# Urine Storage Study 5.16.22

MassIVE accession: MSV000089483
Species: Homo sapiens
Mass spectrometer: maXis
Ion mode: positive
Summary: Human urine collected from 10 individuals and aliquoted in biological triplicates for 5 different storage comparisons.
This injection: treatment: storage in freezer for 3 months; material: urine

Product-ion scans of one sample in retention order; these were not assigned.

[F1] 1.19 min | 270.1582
# large (over 15%)
268.1542; 191.0696; 165.0537; 163.0489; 145.0639
# small (up to 15%)
226.1067; 146.0672; 137.0587; 119.0486; 116.1062

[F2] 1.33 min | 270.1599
# large (over 15%)
268.1536; 191.0692; 165.0538; 163.0494; 145.0638
# small (up to 15%)
226.1068; 192.0728; 146.0678; 137.0587; 91.0529

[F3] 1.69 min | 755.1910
# large (over 15%)
567.1744; 491.0804; 479.1956; 344.1284; 339.0854; 287.1000; 284.1880; 277.0855; 265.1196; 259.0756

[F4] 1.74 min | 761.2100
# large (over 15%)
309.0819; 287.1000
# small (up to 15%)
553.1890; 289.1030; 288.1021; 284.1853; 268.1536; 265.1186; 232.9855

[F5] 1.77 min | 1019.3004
# large (over 15%)
568.1788; 567.1759; 287.0987
# small (up to 15%)
755.1895; 523.1902; 509.0919; 491.0780; 479.1937; 344.1261; 277.0858

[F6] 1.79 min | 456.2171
# large (over 15%)
284.1863; 268.1515; 192.1050; 175.0780; 130.0497; 115.0744
# small (up to 15%)
287.0981; 269.1574; 176.0824; 97.0628

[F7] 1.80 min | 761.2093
# large (over 15%)
309.0840; 287.0991; 284.1837
# small (up to 15%)
310.0919; 289.1021; 288.1019; 268.1497; 265.1187; 232.9839

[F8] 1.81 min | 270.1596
# large (over 15%)
268.1534; 191.0695; 165.0540; 146.0666; 145.0639
# small (up to 15%)
226.1064; 192.0728; 163.0497; 137.0589; 116.1067

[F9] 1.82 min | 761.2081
# large (over 15%)
287.1006; 284.1849
# small (up to 15%)
575.1832; 513.0591; 309.0840; 307.0679; 288.1013; 285.1900; 265.1227; 232.9837

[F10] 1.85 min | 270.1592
# large (over 15%)
268.1541; 191.0695; 165.0537; 145.0638
# small (up to 15%)
226.1066; 192.0731; 163.0496; 146.0674; 137.0591; 119.0483

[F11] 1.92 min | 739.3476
# large (over 15%)
284.1852; 268.1541
# small (up to 15%)
311.0174; 286.1899; 285.1883; 269.1557; 226.1061; 207.0999; 177.0521; 116.1076

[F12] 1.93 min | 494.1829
# large (over 15%)
285.1889; 284.1855
# small (up to 15%)
320.1441; 318.0941; 287.0975; 286.1913; 269.1561; 268.1528; 116.1065

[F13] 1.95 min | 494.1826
# large (over 15%)
285.1872; 284.1850; 268.1529
# small (up to 15%)
286.1921; 270.1563; 269.1556; 116.1087

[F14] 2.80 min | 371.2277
# large (over 15%)
177.0539; 176.0690; 149.0578; 145.0275; 130.0645
# small (up to 15%)
193.0475; 179.0694; 178.0561; 146.0311; 117.0324

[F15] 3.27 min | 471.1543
# large (over 15%)
251.0915; 224.0901; 223.0857
# small (up to 15%)
363.1000; 327.1250; 310.0974; 222.0797; 208.0744; 196.0754; 165.0899

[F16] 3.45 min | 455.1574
# large (over 15%)
224.0890; 223.0860; 151.0747
# small (up to 15%)
251.0912; 222.0764; 208.0742; 205.0755; 196.0762; 195.0896; 152.0771

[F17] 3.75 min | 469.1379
# large (over 15%)
293.1712; 290.1746; 278.1739; 235.0968; 223.0856; 207.0898; 180.0840
# small (up to 15%)
294.1732; 291.1789; 251.0935

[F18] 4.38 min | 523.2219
# large (over 15%)
461.1831; 320.1581; 319.1546; 291.1482; 249.1369; 248.1295; 247.1223; 233.1062; 207.0912
# small (up to 15%)
192.0788

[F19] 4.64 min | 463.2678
# large (over 15%)
251.1275; 209.1169
# small (up to 15%)
291.1202; 289.1768; 252.1326; 210.1203; 207.0992; 189.1621; 107.0839; 93.0688

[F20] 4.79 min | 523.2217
# large (over 15%)
487.2009; 375.1377; 339.1580; 319.1559; 291.1484; 249.1383; 247.1218; 233.1069; 208.1084; 207.0912

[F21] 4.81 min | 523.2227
# large (over 15%)
487.2017; 375.1368; 339.1596; 319.1556; 291.1490; 249.1375; 247.1196; 234.1130; 233.1059; 207.0921

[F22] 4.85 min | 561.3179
# large (over 15%)
561.3172; 386.2875; 385.2841
# small (up to 15%)
387.2140; 367.2718; 365.2535; 350.2640; 349.2615; 231.1396; 187.1227

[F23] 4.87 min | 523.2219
# large (over 15%)
364.1341; 319.1555; 291.1483; 247.1230; 236.1005; 235.0972; 233.1064; 207.0911; 192.0798
# small (up to 15%)
234.1103

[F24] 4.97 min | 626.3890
# large (over 15%)
624.0332; 623.0314
# small (up to 15%)
541.0072; 434.3443; 433.3270; 416.3206; 415.3158; 411.2831; 339.2702; 141.0161

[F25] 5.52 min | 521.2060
# large (over 15%)
319.1549; 291.1493; 249.1382; 248.1289; 247.1218; 234.1122; 233.1061; 208.1041; 207.0910; 192.0793

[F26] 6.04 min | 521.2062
# large (over 15%)
319.1555; 235.0983; 233.1068; 207.0912; 192.0789; 191.0720
# small (up to 15%)
234.1089; 210.0888; 208.0955; 178.0752

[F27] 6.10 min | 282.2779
# large (over 15%)
223.1328
# small (up to 15%)
224.1326; 209.1183; 206.1261; 167.0694; 153.0507; 135.0434

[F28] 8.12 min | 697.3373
# large (over 15%)
659.2847; 638.3074; 637.3051; 582.2465; 581.2431
# small (up to 15%)
660.2962; 525.1815; 393.0857; 337.0255; 184.0721

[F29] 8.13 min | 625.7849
# large (over 15%)
624.0319; 623.0309; 622.0290
# small (up to 15%)
559.0209; 541.0166; 540.0037; 477.9915; 253.1086; 133.0857; 117.0884

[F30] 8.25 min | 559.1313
# large (over 15%)
559.1318
# small (up to 15%)
358.0671; 357.0700; 356.0701; 301.0585; 299.0634; 285.0076; 226.0434; 225.0604; 223.0640

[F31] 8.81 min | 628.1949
# large (over 15%)
371.1005; 359.0283; 357.0681; 356.0708; 355.0699; 299.0623; 285.0101; 225.0422; 223.0635
# small (up to 15%)
281.0526

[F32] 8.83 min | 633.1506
# large (over 15%)
633.1509
# small (up to 15%)
358.0700; 357.0675; 356.0697; 355.0690; 301.0613; 299.0625; 287.0063; 225.0532; 223.0626

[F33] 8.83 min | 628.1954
# large (over 15%)
371.1017; 359.0287; 357.0681; 356.0703; 355.0697; 299.0615; 285.0100; 281.0498; 225.0436; 223.0633

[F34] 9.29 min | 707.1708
# large (over 15%)
707.1700
# small (up to 15%)
361.0267; 358.0667; 357.0672; 356.0692; 355.0701; 301.0607; 299.0615; 225.0565; 223.0637

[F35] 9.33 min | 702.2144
# large (over 15%)
371.0996; 359.0266; 357.0663; 356.0713; 355.0694; 341.0202; 299.0632; 285.0088; 225.0419; 223.0651

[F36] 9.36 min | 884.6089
# large (over 15%)
884.6099; 539.5266; 538.5182
# small (up to 15%)
557.5190; 556.5309; 237.1096; 209.0820; 195.1019; 123.0437

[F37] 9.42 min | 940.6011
# large (over 15%)
940.6031
# small (up to 15%)
938.5823; 937.5820; 621.2960; 529.3051; 528.3026; 472.2429; 471.2346; 417.1861; 416.1794

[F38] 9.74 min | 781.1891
# large (over 15%)
781.1884
# small (up to 15%)
360.0276; 359.0278; 357.0663; 356.0710; 355.0697; 299.0607; 287.0079; 225.0412; 223.0628

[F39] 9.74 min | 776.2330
# large (over 15%)
429.0882; 371.0992; 359.0295; 357.0653; 356.0678; 355.0688; 300.0616; 299.0609; 285.0076; 223.0618

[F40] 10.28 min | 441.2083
# large (over 15%)
295.1475; 237.1083; 209.0784; 197.0780; 193.0803; 181.0804; 179.1021; 177.0912; 163.0722; 123.0401

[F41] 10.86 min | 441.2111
# large (over 15%)
439.2363; 255.1185; 251.1226; 209.0792; 177.0898; 165.0918; 138.0632; 133.0842; 123.0410; 89.0597

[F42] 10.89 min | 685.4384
# large (over 15%)
685.4373
# small (up to 15%)
683.5984; 383.1670; 323.1440; 277.1369; 209.0743; 195.0975; 153.0525; 137.0566; 123.0433

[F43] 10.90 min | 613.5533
# large (over 15%)
613.5532
# small (up to 15%)
611.5263; 611.3037; 237.1116; 197.0785; 195.0993; 181.0826; 179.0684; 133.0840; 123.0417

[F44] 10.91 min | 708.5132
# large (over 15%)
708.5123; 664.4589; 663.4548; 608.3969; 607.3912; 552.3316; 551.3283; 496.2691; 495.2655
# small (up to 15%)
439.2028

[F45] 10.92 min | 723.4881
# large (over 15%)
686.4391; 685.4366; 663.4550; 607.3911; 551.3291; 495.2661
# small (up to 15%)
664.4581; 608.3959; 552.3325; 496.2703

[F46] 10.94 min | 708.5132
# large (over 15%)
708.5130; 664.4582; 663.4552; 608.3964; 607.3927; 552.3337; 551.3289; 496.2702; 495.2655; 439.2040

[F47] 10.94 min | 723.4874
# large (over 15%)
686.4413; 685.4373; 607.3923; 551.3301; 495.2657
# small (up to 15%)
664.4588; 663.4539; 608.3934; 552.3320; 496.2674

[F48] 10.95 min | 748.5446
# large (over 15%)
86.0957
# small (up to 15%)
748.5478; 745.6143; 686.4330; 685.4305; 607.4131; 427.2292; 311.1548; 221.1108; 137.0553

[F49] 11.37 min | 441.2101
# large (over 15%)
279.1244; 255.1160; 251.1215; 223.0954; 197.0809; 195.0950; 181.0791; 177.0882; 137.0551; 123.0397

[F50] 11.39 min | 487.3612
# large (over 15%)
487.3620
# small (up to 15%)
355.1718; 267.1228; 223.0937; 209.0769; 197.0773; 181.0840; 123.0390

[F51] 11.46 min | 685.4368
# large (over 15%)
685.4386; 683.6287
# small (up to 15%)
369.1873; 237.1101; 221.1194; 209.0787; 197.0792; 195.1006; 137.0605; 123.0438

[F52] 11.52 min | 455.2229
# large (over 15%)
455.2247; 453.2139; 267.1179; 197.0778; 195.0991; 181.0854; 177.0852; 164.0789; 137.0576; 123.0401

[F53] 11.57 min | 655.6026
# large (over 15%)
655.6012
# small (up to 15%)
653.5984; 653.3698; 291.1560; 193.0831; 181.0852; 177.0890; 165.0548; 137.0527; 123.0417

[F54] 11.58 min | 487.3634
# large (over 15%)
487.3606
# small (up to 15%)
485.2760; 279.1152; 253.1050; 221.1144; 197.0780; 195.1004; 183.0607; 181.0828; 123.0433

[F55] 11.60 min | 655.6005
# large (over 15%)
655.5996
# small (up to 15%)
653.3708; 367.1761; 251.1216; 223.0941; 221.1127; 209.0785; 197.0788; 137.0579; 123.0381

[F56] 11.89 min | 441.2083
# large (over 15%)
295.1521; 255.1194; 237.1072; 235.1267; 223.0906; 163.0742; 137.0572; 123.0415; 121.0615; 89.0594
